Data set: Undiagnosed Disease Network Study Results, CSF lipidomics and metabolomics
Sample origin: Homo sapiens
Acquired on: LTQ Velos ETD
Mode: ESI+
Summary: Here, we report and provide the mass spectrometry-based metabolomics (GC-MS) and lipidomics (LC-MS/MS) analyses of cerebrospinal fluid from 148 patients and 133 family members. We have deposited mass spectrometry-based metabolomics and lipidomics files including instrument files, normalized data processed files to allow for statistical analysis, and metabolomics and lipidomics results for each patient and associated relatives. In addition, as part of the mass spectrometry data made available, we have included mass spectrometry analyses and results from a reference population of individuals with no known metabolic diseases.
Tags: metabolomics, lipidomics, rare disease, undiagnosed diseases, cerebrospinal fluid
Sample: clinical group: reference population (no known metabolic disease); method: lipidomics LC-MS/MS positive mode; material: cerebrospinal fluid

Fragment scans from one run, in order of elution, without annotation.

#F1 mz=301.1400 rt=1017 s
240.249 100
283.278 23
241.257 15
245.061 13
265.302 10
257.002 7
243.921 7
199.227 7
272.065 6
259.205 6

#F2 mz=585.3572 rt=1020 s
255.231 100
585.362 58
538.375 57
283.263 47
227.200 32
133.086 22
539.376 21
256.235 17
357.147 11
164.921 9

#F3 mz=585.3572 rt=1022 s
585.363 100
567.290 40
568.363 29
255.148 17
527.235 12
525.259 11
371.211 11
500.848 9
526.386 9
283.218 8

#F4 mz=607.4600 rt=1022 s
495.266 100
302.955 54
551.328 26
439.200 20
470.332 20
469.334 11
320.965 9
351.190 7
514.897 7
288.096 6

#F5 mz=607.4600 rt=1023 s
551.279 100
589.355 50
549.136 35
547.416 29
548.193 21
590.410 18
522.977 18
495.323 17
469.363 16
521.816 15

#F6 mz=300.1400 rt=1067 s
282.259 100
283.214 69
242.046 41
267.272 30
240.241 27
257.983 27
72.077 21
110.144 20
194.120 19
225.200 19

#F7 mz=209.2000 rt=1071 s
149.013 100
191.011 86
166.995 65
182.196 38
153.041 10
100.120 7

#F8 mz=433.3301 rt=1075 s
289.068 100
141.104 82
275.079 82
127.084 74
85.078 49
293.223 30
148.963 25
307.150 24
416.202 15
372.993 8

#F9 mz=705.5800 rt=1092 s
184.073 100
185.077 27
186.078 12

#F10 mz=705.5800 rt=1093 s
184.070 100
185.056 29
687.540 15
186.050 12
686.427 4

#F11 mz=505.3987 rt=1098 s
496.756 100
487.447 99
497.424 85
488.297 68
449.405 27
385.382 21
446.223 20
371.231 13
407.466 13
445.293 10

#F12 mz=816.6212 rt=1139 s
758.513 100
502.254 84
780.475 42
675.355 39
799.572 36
478.306 31
757.524 24
798.642 24
781.630 21
631.607 15

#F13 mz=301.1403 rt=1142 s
240.210 100
283.293 25
245.200 23
284.114 11
243.237 9
169.192 7
273.292 7
271.324 5

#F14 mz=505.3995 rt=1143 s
497.108 100
487.440 73
488.293 54
447.253 15
283.163 13
421.243 13
430.517 12
445.325 12
389.220 11
369.269 10

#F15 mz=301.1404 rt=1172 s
240.206 100
283.130 49
241.098 15
245.235 12
227.106 9
269.033 8
187.195 7
121.038 6
167.014 6
189.125 6

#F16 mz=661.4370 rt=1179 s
605.375 100
549.313 83
661.438 48
493.250 23

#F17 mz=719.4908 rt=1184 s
184.057 100
607.403 13
719.501 12
185.019 10

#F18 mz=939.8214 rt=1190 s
885.780 100
603.546 99
921.792 79
903.635 15
920.938 15
621.523 9

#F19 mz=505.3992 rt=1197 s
488.277 100
487.340 73
447.097 62
496.872 60
448.053 35
497.550 30
490.243 23
420.944 20
445.224 19
283.280 18

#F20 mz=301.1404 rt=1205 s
240.226 100
283.309 40
245.138 26
240.975 17
195.198 15
255.258 13
254.239 7
231.060 5
271.176 5
216.261 5

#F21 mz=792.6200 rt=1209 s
262.253 100
184.073 36
478.329 13
250.253 9
280.263 9
630.619 7
612.608 6
104.107 6
614.623 6

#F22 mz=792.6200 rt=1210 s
612.546 100
262.215 46
630.573 36
478.298 22
774.559 19
651.505 16
614.605 12
664.027 11
734.608 9
184.000 7

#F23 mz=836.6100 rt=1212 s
184.026 100
185.035 20
580.294 8
478.373 7
579.335 5
479.354 5
186.134 5

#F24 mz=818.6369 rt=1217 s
760.643 100
759.714 10
504.456 10
478.295 7
758.679 7
479.525 5
800.703 4
782.664 4
783.900 4
690.254 4

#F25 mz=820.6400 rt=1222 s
782.535 100
762.623 38
183.979 27
783.527 26
198.053 10
761.536 10
803.627 6
504.315 6
651.536 4
478.344 3

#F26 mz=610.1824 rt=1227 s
355.070 100
221.084 33
281.051 23
285.010 17
400.985 16
266.999 15
149.045 13
415.037 11
299.062 10
239.095 7

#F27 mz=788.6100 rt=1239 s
184.058 100
185.025 26
186.046 9

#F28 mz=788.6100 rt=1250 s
184.057 100
185.009 27
186.037 11

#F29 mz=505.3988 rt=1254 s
447.239 100
487.281 69
497.054 43
488.312 43
449.552 20
445.111 13
253.048 7
496.245 7
412.720 6
283.253 6

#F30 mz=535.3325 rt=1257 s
535.326 100
441.267 15
329.181 14
479.263 10
385.212 3
291.106 3
273.113 2
235.036 1
423.128 1
147.104 1

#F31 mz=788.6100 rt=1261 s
184.036 100
185.009 27
186.034 10
771.580 5
729.489 4
730.496 4
506.368 3

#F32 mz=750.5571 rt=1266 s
184.073 100
185.077 21
186.078 6

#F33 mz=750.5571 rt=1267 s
184.137 100
663.544 41
626.534 18
185.074 18
625.499 14
732.575 10
186.072 9
665.753 8
511.326 8
449.377 6

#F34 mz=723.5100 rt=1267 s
664.449 100
663.460 66
723.511 27
705.575 25
706.562 21
599.555 9
607.406 3
625.607 3

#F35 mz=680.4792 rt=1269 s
680.477 100
663.257 51
624.319 34
557.487 25
535.536 21
620.260 15
662.294 9
634.491 9
623.279 6
538.376 5

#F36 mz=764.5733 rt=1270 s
102.128 100
184.073 10

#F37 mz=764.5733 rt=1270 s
746.520 100
184.030 97
747.549 79
378.269 74
663.514 63
404.346 43
679.307 40
748.613 31
583.814 24
584.795 22

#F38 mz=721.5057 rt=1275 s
184.035 100
185.032 8

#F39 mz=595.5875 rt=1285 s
537.468 100
577.450 9
578.471 4

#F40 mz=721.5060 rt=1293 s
184.073 100
185.077 13

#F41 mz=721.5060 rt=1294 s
184.043 100
703.472 36
661.413 25
685.489 21
704.465 20
636.272 20
663.426 15
637.168 10
676.901 10
623.704 9

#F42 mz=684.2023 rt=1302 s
341.018 100
355.070 57
359.029 49
221.085 42
429.089 34
149.045 21
225.043 19
281.051 17
400.985 15
285.010 11

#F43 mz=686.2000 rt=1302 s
343.016 100
341.018 86
221.085 57
357.068 52
342.018 52
355.070 49
359.029 44
431.087 44
361.026 43
149.045 37

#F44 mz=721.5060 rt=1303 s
184.073 100
121.007 11
489.446 11
210.181 11
116.901 10
568.294 10
287.689 10
658.516 9
316.724 9
250.812 8

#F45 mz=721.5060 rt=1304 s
663.482 100
703.703 80
661.429 67
685.458 66
704.533 48
184.082 45
597.522 40
636.397 37
702.977 29
575.534 24

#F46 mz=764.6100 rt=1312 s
184.047 100
185.028 26
186.040 9

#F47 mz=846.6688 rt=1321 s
788.641 100
504.342 77
787.585 37
810.560 23
506.419 19
828.802 13
811.675 12
184.117 8
309.230 7
786.731 5

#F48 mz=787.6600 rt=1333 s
184.021 100
769.613 27
184.993 27
186.052 9

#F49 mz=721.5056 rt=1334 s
704.525 100
661.442 99
703.483 99
580.562 88
685.254 77
636.416 74
465.332 59
663.391 58
702.525 39
560.545 28

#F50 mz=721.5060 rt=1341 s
661.533 100
703.721 93
636.489 92
663.516 84
703.068 64
685.389 50
704.561 40
451.125 32
675.321 29
694.585 22

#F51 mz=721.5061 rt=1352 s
703.684 100
661.376 72
663.566 61
685.722 58
704.536 36
691.398 30
637.116 23
636.508 22
465.477 22
702.624 22

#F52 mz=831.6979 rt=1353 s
184.033 100
813.624 16

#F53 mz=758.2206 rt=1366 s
281.051 100
341.018 68
415.037 47
299.062 45
221.084 45
149.045 45
355.070 40
359.029 34
147.066 22
225.043 19

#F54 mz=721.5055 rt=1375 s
184.073 100
667.479 68
449.482 62
96.018 59
288.015 58
418.009 58
577.883 58
221.275 58
448.673 56
329.125 56

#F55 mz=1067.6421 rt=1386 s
899.457 100
955.519 98
843.394 82
1011.581 18
787.333 14

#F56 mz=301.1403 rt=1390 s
283.287 100
245.058 70
255.066 54
260.094 46
256.947 46
284.227 45
227.271 44

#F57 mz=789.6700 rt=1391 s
184.068 100
185.035 26
771.680 24
733.300 15
186.019 8
732.359 3

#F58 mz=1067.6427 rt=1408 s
955.518 100
899.457 20
1011.581 12
843.392 3

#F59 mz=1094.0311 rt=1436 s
1035.758 100
938.916 23
370.740 21
650.364 19
365.849 19
309.022 18
418.870 18
223.842 17
169.117 16

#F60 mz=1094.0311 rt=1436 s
1035.883 100
1075.824 49
749.512 34
651.587 25
1035.255 20
1034.098 17
1036.681 17
1074.735 17
1051.153 14
1008.753 14

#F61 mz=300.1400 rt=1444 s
282.265 100
283.272 58
245.192 37
241.094 25
240.285 19
171.105 13
227.094 9
256.180 6
123.082 4
199.196 4

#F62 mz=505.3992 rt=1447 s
505.393 100
407.206 98
487.529 49
497.136 48
488.331 22
252.963 20
408.288 19
385.299 16
283.046 15
496.275 13

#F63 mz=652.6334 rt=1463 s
635.487 100
634.508 66
594.417 40
565.323 16
297.298 16
616.729 12
617.425 9
596.480 9
593.299 8
338.368 7

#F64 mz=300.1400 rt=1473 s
240.159 100
283.293 69
282.113 69
265.267 48
245.126 45
258.179 33
193.767 28
254.284 24
124.103 16
108.082 16

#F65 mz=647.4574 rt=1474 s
647.459 100
441.293 14
347.178 5
442.296 3
591.397 3
385.230 2
403.241 1
592.400 1
147.117 1
189.164 1

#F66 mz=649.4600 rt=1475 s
649.467 100
442.296 21
441.293 10
592.401 7
443.299 6
348.181 6
347.178 5
593.404 3
386.233 2
404.244 2

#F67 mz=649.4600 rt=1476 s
442.956 100
592.906 42
441.952 36
592.117 12
386.660 11
441.221 5
348.041 3
536.943 3

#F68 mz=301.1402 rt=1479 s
301.145 100
301.200 1
301.184 1

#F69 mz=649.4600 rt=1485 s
649.466 100
442.295 11
441.292 5
443.299 4
592.400 4
348.181 3
347.177 3
593.403 3
386.233 1
404.244 1

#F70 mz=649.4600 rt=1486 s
649.459 100
442.293 23
443.273 12
441.310 9
593.382 7
592.406 6
386.232 2
348.273 1
385.274 1
387.279 1

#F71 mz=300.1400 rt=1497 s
245.209 100
283.252 72
282.329 70
240.044 27
189.156 16
209.014 15
143.013 15
241.000 14
163.154 8
160.132 4

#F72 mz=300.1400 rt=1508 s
282.205 100
240.270 74
241.045 56
264.247 28
153.181 26
134.057 22
108.106 16
179.069 14
254.093 14
58.922 12

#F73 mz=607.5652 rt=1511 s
607.574 100
551.290 22
267.185 13
249.234 3
495.207 3
589.327 2
151.190 1
549.279 1
547.374 1
137.073 1

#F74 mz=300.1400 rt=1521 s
283.322 100
245.148 35
240.233 20
282.186 18
228.258 16
179.097 13
172.188 12
195.233 12
226.284 12
264.299 9

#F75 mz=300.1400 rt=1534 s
283.220 100
240.014 49
242.287 28
272.099 20
241.042 17
158.119 13
123.011 11
189.050 11
244.001 10
226.036 6

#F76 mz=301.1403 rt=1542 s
301.145 100
301.200 1
301.059 1
301.248 1
300.995 1
301.186 1

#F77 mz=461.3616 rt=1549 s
289.026 100
303.033 81
141.093 77
155.083 62
99.058 42
85.064 35
307.101 34
321.173 27
148.958 11
461.361 10

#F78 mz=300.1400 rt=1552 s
282.297 100
283.201 26
243.255 20
254.306 19
245.199 18
230.008 15
226.091 15
258.933 14
257.259 12
289.120 11

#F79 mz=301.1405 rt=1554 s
301.145 100
301.201 1
301.090 1
301.250 1

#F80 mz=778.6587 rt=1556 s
743.590 100
761.616 44
760.669 15
731.595 7
718.656 4
763.453 3

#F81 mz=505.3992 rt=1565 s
487.407 100
488.388 94
253.021 91
496.786 84
446.856 49
497.496 42
386.838 34
420.950 32
460.051 32
377.099 29

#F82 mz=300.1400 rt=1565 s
283.297 100
282.257 30
137.167 19
245.251 19
241.177 17
171.112 11
189.138 10
254.276 10
264.288 7
177.195 4

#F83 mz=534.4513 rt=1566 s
516.327 100
517.321 82
476.327 49
525.583 49
475.029 46
474.090 37
186.060 31
504.711 26
461.141 19
450.147 18

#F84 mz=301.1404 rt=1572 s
301.146 100
301.185 1
301.201 1

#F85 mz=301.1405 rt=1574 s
240.255 100
283.189 12
227.146 12
265.321 10
241.118 9
257.273 8
242.936 8
173.192 8
284.221 7
245.119 7

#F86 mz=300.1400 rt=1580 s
282.320 100
283.098 72
167.969 28
245.186 23
215.066 22
182.041 22
258.212 18
269.252 17
184.146 16
188.185 10

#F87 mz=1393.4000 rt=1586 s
1375.007 100
1375.897 50
1340.160 19
1298.152 17
878.100 15
1328.406 13
1329.959 12
1355.967 12
1377.036 11
1359.039 10

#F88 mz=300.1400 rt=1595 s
283.293 100
282.258 75
264.849 36
245.185 33
240.218 21
244.160 16
151.920 14
162.083 12
200.046 8
95.094 8

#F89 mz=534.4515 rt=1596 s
534.448 100
517.318 29
516.323 27
475.350 16
256.243 13
476.366 8
186.047 6
506.163 6
473.816 6
282.325 6

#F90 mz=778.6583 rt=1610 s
743.621 100
778.668 42
761.625 41
760.667 18
731.596 6

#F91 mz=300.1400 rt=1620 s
282.244 100
283.237 77
258.246 35
240.068 26
245.119 25
247.173 20
241.956 17
240.912 13
168.017 12
224.238 12

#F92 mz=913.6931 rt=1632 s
375.171 100
431.236 77
369.352 34
487.298 24
225.758 12
865.900 12
575.749 12

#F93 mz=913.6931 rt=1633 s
545.259 100

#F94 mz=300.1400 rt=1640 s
283.273 100
282.260 75
240.217 42
241.176 32
254.269 31
259.120 18
182.085 16
265.047 12
245.174 12
225.260 12

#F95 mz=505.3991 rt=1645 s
253.003 100
488.307 88
487.498 63
446.824 34
496.803 25
469.223 23
445.169 21
445.817 20
463.232 16
266.970 15

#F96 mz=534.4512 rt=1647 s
516.326 100
517.292 89
477.149 45
256.266 44
185.927 23
474.280 20
525.260 20
498.358 19
476.156 18
257.226 18

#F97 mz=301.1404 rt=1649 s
240.252 100
283.235 14
243.141 11
245.261 10
241.280 9
171.073 7

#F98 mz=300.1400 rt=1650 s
283.321 100
282.291 50
259.074 39
258.119 25
240.145 18
245.171 18
171.087 15
223.018 12
210.108 8
168.193 7

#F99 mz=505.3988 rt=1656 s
505.406 100
252.997 96
488.299 63
487.280 55
496.829 51
267.035 22
268.940 21
445.065 19
448.828 18
320.745 17

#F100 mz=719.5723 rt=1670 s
351.208 100
719.581 86
352.219 5

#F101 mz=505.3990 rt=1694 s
505.393 100
488.328 48
487.419 47
497.038 41
447.372 30
253.064 20
446.325 18
445.337 18
407.137 15
283.048 12

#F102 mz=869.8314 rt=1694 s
582.551 100
584.566 39
95.085 4
253.253 4
251.236 3
109.101 3
123.117 3

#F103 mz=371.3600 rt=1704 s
244.161 100
245.209 68
260.213 64
258.241 63
288.271 58
259.170 54
162.106 51
204.171 50
243.173 49
161.117 48

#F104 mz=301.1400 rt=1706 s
301.138 100
240.253 12
244.979 4
283.316 4
189.167 3
149.192 2
243.016 1
203.176 1
179.129 1
94.995 1

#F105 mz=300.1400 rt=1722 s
282.306 100
283.272 24
245.166 22
264.140 19
212.198 16
114.114 16
128.165 16
281.316 16
243.025 15
179.085 15

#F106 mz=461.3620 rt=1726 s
289.114 100
303.065 88
141.092 81
155.116 57
99.106 42
307.163 37
85.104 36
321.214 30
403.070 11
443.358 9

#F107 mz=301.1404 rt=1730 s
301.146 100
301.201 1
301.186 1

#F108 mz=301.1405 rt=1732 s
240.270 100
283.141 17
179.022 15
245.209 13
105.096 11
266.173 7
133.031 5
229.225 5

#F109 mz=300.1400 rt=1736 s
240.070 100
283.257 45
282.269 44
129.116 34
257.206 33
272.230 27
216.185 26
201.185 20
135.082 18
176.139 18

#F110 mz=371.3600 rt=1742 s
244.224 100
260.271 63
258.240 50
245.232 47
288.266 47
216.195 42
259.240 42
230.205 39
190.147 39
274.274 39

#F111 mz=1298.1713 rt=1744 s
1278.812 100
1280.333 43
1282.194 30
673.594 16
1262.167 14
1267.927 12
1288.437 12
1262.804 11
1281.074 11
1240.705 10

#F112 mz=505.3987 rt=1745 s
496.755 100
488.302 92
487.377 79
447.104 67
497.423 23
420.505 22
463.111 21
379.201 20
387.102 20
445.488 19

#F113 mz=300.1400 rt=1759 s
239.994 100
253.938 38
282.309 36
283.313 35
226.952 31
188.193 17
200.256 15
286.215 11
245.115 9
242.181 9

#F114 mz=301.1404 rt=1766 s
301.145 100
245.078 1
106.065 1

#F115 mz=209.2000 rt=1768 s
148.986 100
190.966 84
167.007 49
182.134 30
139.098 22
153.181 7

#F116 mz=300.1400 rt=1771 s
282.182 100
240.022 44
283.269 41
245.083 24
239.203 19
219.027 18
106.020 17
183.229 17
112.075 15
258.018 11

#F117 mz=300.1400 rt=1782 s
245.130 100
257.210 63
282.330 55
283.214 55
207.170 31
268.292 29
240.017 27
200.089 26
240.832 23
254.258 22

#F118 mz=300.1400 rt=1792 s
282.230 100
239.969 85
244.285 65
268.333 59
200.116 57
225.169 38
265.261 35
266.113 33
168.084 27
135.049 24
